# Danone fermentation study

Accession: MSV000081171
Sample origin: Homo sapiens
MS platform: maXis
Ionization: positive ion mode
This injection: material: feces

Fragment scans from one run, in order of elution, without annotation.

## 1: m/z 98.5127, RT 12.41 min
strong (>30%): 87.005 96.011

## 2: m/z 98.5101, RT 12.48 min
strong (>30%): 87.003 96.009
medium (5-30%): 74.955 88.005 88.953 95.982

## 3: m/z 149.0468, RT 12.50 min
strong (>30%): 105.034
medium (5-30%): 77.040 106.037 114.963 122.957 126.961
weak (<5%): 141.955

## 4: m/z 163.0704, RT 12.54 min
strong (>30%): 105.033
medium (5-30%): 74.935 98.095 139.984 140.990 145.912

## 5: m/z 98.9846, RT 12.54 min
strong (>30%): 98.983
medium (5-30%): 77.999 86.995 88.004 96.013

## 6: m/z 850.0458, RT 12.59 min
strong (>30%): 808.009 809.003 850.049
medium (5-30%): 185.042 227.922 245.933 248.911 280.166 387.057 436.966 543.960 567.730 586.270 675.987 689.903 733.579 807.931 809.995

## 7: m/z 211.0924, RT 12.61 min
strong (>30%): 105.035 149.060
medium (5-30%): 95.044 97.991 150.061 195.123
weak (<5%): 77.041 99.117 102.973 146.972 151.938

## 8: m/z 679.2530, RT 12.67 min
strong (>30%): 337.106 365.138 366.144
medium (5-30%): 337.047 338.108 367.143 567.930
weak (<5%): 149.060 170.922 241.038 326.764 339.108 364.889 369.258 446.231 475.898 640.883 651.637

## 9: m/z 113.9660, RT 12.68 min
strong (>30%): 90.947 113.964
medium (5-30%): 91.948 100.943 108.956
weak (<5%): 94.955

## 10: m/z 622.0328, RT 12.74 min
strong (>30%): 622.028
medium (5-30%): 123.994 150.065 197.015 229.919 247.942 285.956 337.112 379.304 407.724 437.852 539.991 544.206 547.562 559.808 597.279 601.682 618.753

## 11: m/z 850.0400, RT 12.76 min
strong (>30%): 807.999
medium (5-30%): 81.032 149.057 161.032 248.906 265.019 269.938 349.975 386.734 466.740 543.963 583.972 675.973 685.482 693.998 807.908 808.991 850.041

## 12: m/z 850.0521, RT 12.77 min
strong (>30%): 808.004 809.007 850.040
medium (5-30%): 149.056 207.920 227.921 266.927 312.936 320.922 411.936 500.799 580.891 675.981 689.154 808.289
weak (<5%): 243.945 384.931 592.584

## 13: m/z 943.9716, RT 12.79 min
strong (>30%): 233.073 234.074 521.156 530.779 553.096 564.665 678.695 728.407 745.951 754.395 762.791 774.473 777.530 791.037 826.569 828.767 922.024 940.999

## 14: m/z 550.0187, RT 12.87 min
strong (>30%): 337.106 338.107 526.991
medium (5-30%): 115.958 233.076 453.953 527.500 527.991
weak (<5%): 77.041 202.960 298.898 526.515 538.516

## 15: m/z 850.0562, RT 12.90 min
strong (>30%): 808.000 809.000 850.054
medium (5-30%): 245.937 248.923 297.931 319.930 426.987 431.953 451.955 543.961 584.970 675.982 695.971 807.874 808.524 809.287 810.018

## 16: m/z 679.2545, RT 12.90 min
strong (>30%): 337.105 365.137
medium (5-30%): 365.064 366.141
weak (<5%): 323.123 338.101 367.103

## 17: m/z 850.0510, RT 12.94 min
strong (>30%): 808.008
medium (5-30%): 167.934 359.948 543.961 675.987 696.006 807.748 809.009 850.046
weak (<5%): 328.050 526.962 563.974 570.561

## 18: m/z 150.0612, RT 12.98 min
strong (>30%): 105.034 150.062
medium (5-30%): 84.955 89.059 92.963 104.008 104.981 110.008 128.013 132.002 146.030

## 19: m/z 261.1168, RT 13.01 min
strong (>30%): 105.018 119.867 160.984 208.891 217.032 217.952 225.050 243.917 258.031 258.932

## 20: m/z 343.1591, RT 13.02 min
strong (>30%): 163.076
medium (5-30%): 105.033 164.079
weak (<5%): 149.059 300.888 317.878
